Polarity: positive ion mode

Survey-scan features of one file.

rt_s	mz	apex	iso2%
380	139.988	1.0e1	-
380	102.014	9.6e0	-
381	111.982	1.9e1	-
381	100.506	1.4e1	-
381	115.961	1.3e1	-
382	670.162	1.0e1	-
382	111.515	1.4e1	-
383	478.140	2.1e1	-
383	112.957	1.8e1	-
383	798.261	1.4e1	-
383	669.163	2.4e1	-
383	874.152	2.1e1	-
383	177.050	2.0e1	-
383	778.215	1.8e1	-
385	548.282	1.3e1	-
385	873.158	4.5e1	-
386	149.945	9.1e0	-
386	111.982	2.4e1	-
387	255.204	1.8e1	-
388	141.959	3.9e1	-
388	419.081	3.1e1	-
388	112.953	1.4e1	-
388	139.981	1.2e1	-
388	111.513	9.1e0	-
389	115.963	1.5e1	-
389	126.961	1.4e1	-
389	112.014	3.0e1	-
389	154.987	8.9e0	-
392	186.954	5.3e1	-
393	117.929	1.4e1	-
393	114.964	1.1e1	-
393	171.993	1.5e1	-
394	112.950	1.5e1	-
395	154.987	1.4e1	-
395	111.981	2.0e1	-
396	169.975	1.9e1	-
397	128.947	6.2e1	-
397	113.962	5.6e1	-
397	100.505	1.7e1	-
397	111.016	6.5e1	-
397	112.959	1.4e1	-
398	158.003	1.7e1	-
398	800.255	1.4e1	-
398	729.350	8.1e0	-
398	102.027	8.1e0	-
398	141.955	3.8e1	-
399	186.953	5.5e1	-
399	801.273	1.6e1	-
399	117.958	9.0e0	-
399	111.518	1.0e1	-
400	149.950	8.1e0	-
402	112.951	1.2e1	-
403	182.981	1.2e1	-
404	113.960	6.4e1	-
404	111.982	2.5e1	-
407	112.015	2.7e1	-
407	115.962	2.2e1	-
407	165.989	8.1e0	-
408	117.958	1.2e1	-
408	111.514	9.1e0	-
409	156.963	1.2e1	-
411	169.975	2.2e1	-
411	114.969	1.5e1	-
411	117.936	1.0e1	-
412	100.506	1.4e1	-
413	157.997	2.0e1	-
414	115.960	2.2e1	-
415	110.018	1.5e1	-
415	157.079	9.1e0	-
415	186.950	5.3e1	-
416	157.997	1.6e1	-
417	117.929	9.3e0	-
418	141.957	4.9e1	-
418	599.295	2.9e1	-
418	130.001	9.9e0	-
420	159.957	1.5e1	-
420	599.282	3.3e1	-
420	169.972	2.0e1	-
421	497.141	1.1e1	-
422	102.014	8.1e0	-
423	141.954	4.0e1	-
423	114.971	1.3e1	-
423	157.078	9.6e0	-
424	100.506	1.8e1	-
424	115.960	1.6e1	-
425	330.072	8.1e0	-
425	111.980	2.4e1	-
425	117.936	1.2e1	-
426	171.984	1.8e1	-
428	186.952	5.5e1	-
428	139.982	1.3e1	-
428	710.348	2.2e1	-
429	163.035	9.1e0	-
429	139.018	9.1e0	-
430	114.967	1.8e1	-
430	156.962	1.3e1	-
430	195.133	3.5e1	-
430	711.350	1.2e1	-
433	141.957	3.2e1	-
434	425.173	1.8e1	-
435	117.932	1.1e1	-
435	258.876	1.1e1	-
435	275.881	9.1e0	-
435	297.217	8.1e0	-
435	110.015	2.3e1	-
435	130.004	1.0e1	-
436	527.145	4.3e1	-
437	158.002	1.5e1	-
437	425.180	2.0e1	-
437	111.516	1.1e1	-
437	172.980	8.9e0	-
438	111.982	2.5e1	-
438	143.951	1.3e1	-
439	141.958	4.4e1	-
439	112.957	2.0e1	-
439	139.986	1.8e1	-
440	527.145	4.3e1	-
441	100.505	1.7e1	-
442	184.980	1.1e1	-
443	171.987	1.5e1	-
444	186.955	6.0e1	-
444	139.983	2.1e1	-
444	156.960	1.3e1	-
446	112.953	1.4e1	-
447	258.877	8.6e0	-
448	111.980	2.9e1	-
449	186.952	4.3e1	-
450	147.115	2.2e1	-
450	154.985	1.5e1	-
450	112.950	1.1e1	-
451	141.954	4.7e1	-
451	323.069	2.2e1	-
451	115.959	1.5e1	-
452	165.125	2.7e1	-
452	117.957	1.3e1	-
452	140.953	8.1e0	-
453	186.955	6.1e1	-
453	159.961	1.5e1	-
453	112.015	3.1e1	-
454	177.124	1.3e1	-
454	121.098	8.1e0	-
455	195.132	6.1e1	-
455	277.209	5.6e1	-
455	126.954	1.0e1	-
455	714.389	2.7e1	-
455	149.127	2.4e1	-
455	100.505	2.1e1	-
455	114.969	1.1e1	-
456	266.053	3.9e1	-
456	111.514	1.2e1	-
457	172.974	9.1e0	-
457	142.967	8.5e0	-
458	186.951	4.5e1	-
459	241.876	8.2e0	-
459	117.930	1.1e1	-
460	598.302	3.1e1	-
460	114.973	1.1e1	-
460	157.083	9.1e0	-
460	119.084	2.9e1	-
461	237.142	5.0e1	-
461	137.132	2.5e1	-
461	111.979	1.9e1	-
461	139.988	1.5e1	-
461	105.068	1.4e1	-
461	133.098	2.4e1	-
462	182.973	1.3e1	-
462	113.015	8.1e0	-
462	271.080	5.6e1	-
462	487.226	1.2e1	-
462	130.005	9.6e0	-
463	135.116	1.8e1	-
464	483.234	2.9e1	-
464	270.087	1.7e1	-
464	273.073	2.0e1	-
464	241.880	1.2e1	-
464	126.956	1.0e1	-
465	169.975	2.3e1	-
465	100.506	2.2e1	-
465	239.061	1.7e1	-
465	157.995	1.6e1	-
466	112.958	1.6e1	-
467	115.963	2.1e1	-
468	111.980	2.8e1	-
468	110.017	2.9e1	-
470	157.995	1.5e1	-
472	112.952	1.8e1	-
473	139.989	1.9e1	-
473	115.959	2.1e1	-
474	199.989	9.1e0	-
474	241.872	9.1e0	-
475	145.929	1.9e1	-
475	607.287	5.4e1	-
475	141.953	3.8e1	-
475	684.266	1.3e1	-
475	117.931	1.2e1	-
475	117.952	8.8e0	-
476	169.970	1.4e1	-
476	301.245	4.7e1	-
476	257.221	4.1e1	-
476	679.251	1.4e1	-
477	531.288	3.4e1	-
477	157.987	9.6e0	-
477	550.299	5.6e1	-
477	111.516	1.3e1	-
477	569.315	8.1e0	-
478	636.217	1.3e1	-
479	638.227	6.0e1	-
479	283.230	1.9e1	-
480	100.505	1.7e1	-
480	112.512	8.1e0	-
480	301.249	3.9e1	-
481	186.953	5.8e1	-
481	115.965	1.8e1	-
483	184.975	1.3e1	-
483	101.067	1.1e1	-
483	156.962	1.3e1	-
484	258.888	1.2e1	-
484	139.984	2.1e1	-
485	100.502	1.5e1	-
485	128.948	6.5e1	-
485	112.954	1.9e1	-
486	171.990	1.7e1	-
486	154.985	1.4e1	-
487	110.014	3.2e1	-
488	111.981	2.7e1	-
488	130.003	1.4e1	-
488	142.974	1.0e1	-
488	127.966	8.1e0	-
489	112.013	4.9e1	-
490	157.995	1.5e1	-
490	241.884	1.9e1	-
490	149.020	1.2e1	-
490	303.889	1.0e1	-
491	159.958	1.6e1	-
491	111.515	1.4e1	-
491	126.966	8.1e0	-
491	143.958	1.6e1	-
492	141.957	5.1e1	-
492	258.881	1.2e1	-
494	154.992	1.3e1	-
494	241.872	1.2e1	-
495	115.960	1.8e1	-
495	142.961	1.0e1	-
497	303.883	1.2e1	-
497	126.964	1.0e1	-
498	156.962	1.8e1	-
498	128.948	5.9e1	-
498	228.195	2.2e1	-
498	158.000	1.7e1	-
498	112.511	8.1e0	-
499	112.015	4.5e1	-
499	169.971	2.1e1	-
499	171.984	1.5e1	-
500	130.005	1.1e1	-
500	140.994	9.6e0	-
501	141.954	3.9e1	-
501	186.954	5.4e1	-
501	111.982	2.5e1	-
501	139.981	2.0e1	-
501	171.992	1.4e1	-
501	159.957	1.2e1	-
501	114.964	1.1e1	-
501	126.955	9.4e0	-
502	250.165	1.1e1	-
502	228.191	1.6e1	-
503	143.956	1.4e1	-
503	112.956	1.6e1	-
504	157.083	1.3e1	-
504	117.955	9.1e0	-
505	241.879	1.6e1	-
505	159.964	1.5e1	-
507	117.936	1.8e1	-
507	112.013	5.1e1	-
509	154.989	1.7e1	-
509	114.972	1.6e1	-
509	129.997	8.1e0	-
510	171.987	1.6e1	-
510	111.521	1.3e1	-
510	113.012	8.1e0	-
510	142.969	8.2e0	-
511	111.983	3.0e1	-
511	156.971	1.6e1	-
511	100.010	8.1e0	-
511	184.986	1.3e1	-
512	169.978	2.2e1	-
512	140.999	8.1e0	-
512	141.956	4.4e1	-
513	128.951	5.7e1	-
513	112.951	1.5e1	-
514	146.969	8.6e0	-
515	143.960	1.5e1	-
517	169.975	1.7e1	-
517	111.519	1.2e1	-
517	140.994	1.0e1	-
518	111.981	3.0e1	-
518	112.515	9.1e0	-
519	100.506	2.7e1	-
519	144.982	8.1e0	-
519	139.989	2.1e1	-
520	186.956	6.0e1	-
520	139.985	2.4e1	-
520	171.989	1.6e1	-
521	112.956	1.7e1	-
521	154.988	1.4e1	-
522	113.013	1.0e1	-
523	113.008	8.1e0	-
523	165.983	1.0e1	-
524	141.958	4.3e1	-
524	171.993	1.6e1	-
524	110.016	2.8e1	-
525	157.998	1.6e1	-
527	130.003	9.1e0	-
527	128.949	6.1e1	-
528	140.993	1.2e1	-
530	112.957	2.1e1	-
530	111.517	1.5e1	-
530	115.963	2.7e1	-
531	159.964	2.3e1	-
531	139.982	2.2e1	-
532	186.955	5.5e1	-
532	258.889	1.2e1	-
533	144.983	8.4e0	-
533	111.982	2.7e1	-
533	130.006	9.1e0	-
534	171.988	1.0e1	-
534	143.952	1.5e1	-
534	157.078	9.1e0	-
534	112.517	9.1e0	-
535	158.001	1.8e1	-
537	100.505	2.7e1	-
537	117.965	1.2e1	-
537	111.515	1.8e1	-
537	115.959	1.6e1	-
538	303.874	1.0e1	-
539	241.881	2.3e1	-
539	157.082	1.2e1	-
539	112.520	8.1e0	-
540	184.982	1.4e1	-
540	111.518	1.4e1	-
540	112.959	1.7e1	-
541	169.976	2.8e1	-
541	241.875	1.5e1	-
541	145.926	1.6e1	-
541	100.009	1.2e1	-
542	369.162	1.2e1	-
543	474.232	1.2e1	-
543	184.987	1.2e1	-
543	404.200	2.9e1	-
543	121.061	2.8e1	-
545	105.067	4.4e1	-
545	267.117	2.8e1	-
545	389.178	2.0e1	-
545	102.010	9.1e0	-
546	141.957	5.4e1	-
547	111.980	2.5e1	-
547	112.519	1.1e1	-
548	128.948	5.5e1	-
548	419.222	5.2e1	-
548	115.964	2.0e1	-
548	114.971	1.2e1	-
549	102.026	1.8e1	-
549	149.941	1.2e1	-
549	159.955	9.1e0	-
551	100.007	1.0e1	-
552	154.989	1.3e1	-
552	113.008	8.1e0	-
552	111.518	1.5e1	-
553	115.961	2.1e1	-
553	258.885	1.5e1	-
553	121.069	1.4e1	-
553	117.958	9.1e0	-
554	303.888	1.1e1	-
554	171.989	1.7e1	-
554	474.234	1.0e1	-
554	112.515	8.1e0	-
555	186.954	5.2e1	-
555	139.987	2.0e1	-
555	241.875	1.7e1	-
555	199.979	8.1e0	-
555	140.960	8.1e0	-
555	112.952	1.7e1	-
558	113.962	6.1e1	-
558	141.959	4.8e1	-
558	139.983	2.7e1	-
559	169.974	1.7e1	-
559	102.022	1.4e1	-
560	111.982	2.3e1	-
560	112.957	1.6e1	-
560	100.005	8.3e0	-
561	114.967	1.2e1	-
563	154.987	1.6e1	-
563	141.000	9.1e0	-
564	139.988	2.4e1	-
565	184.983	2.1e1	-
565	128.949	5.7e1	-
565	115.964	2.5e1	-
566	112.514	1.0e1	-
566	130.005	9.1e0	-
567	117.928	1.1e1	-
569	145.930	1.7e1	-
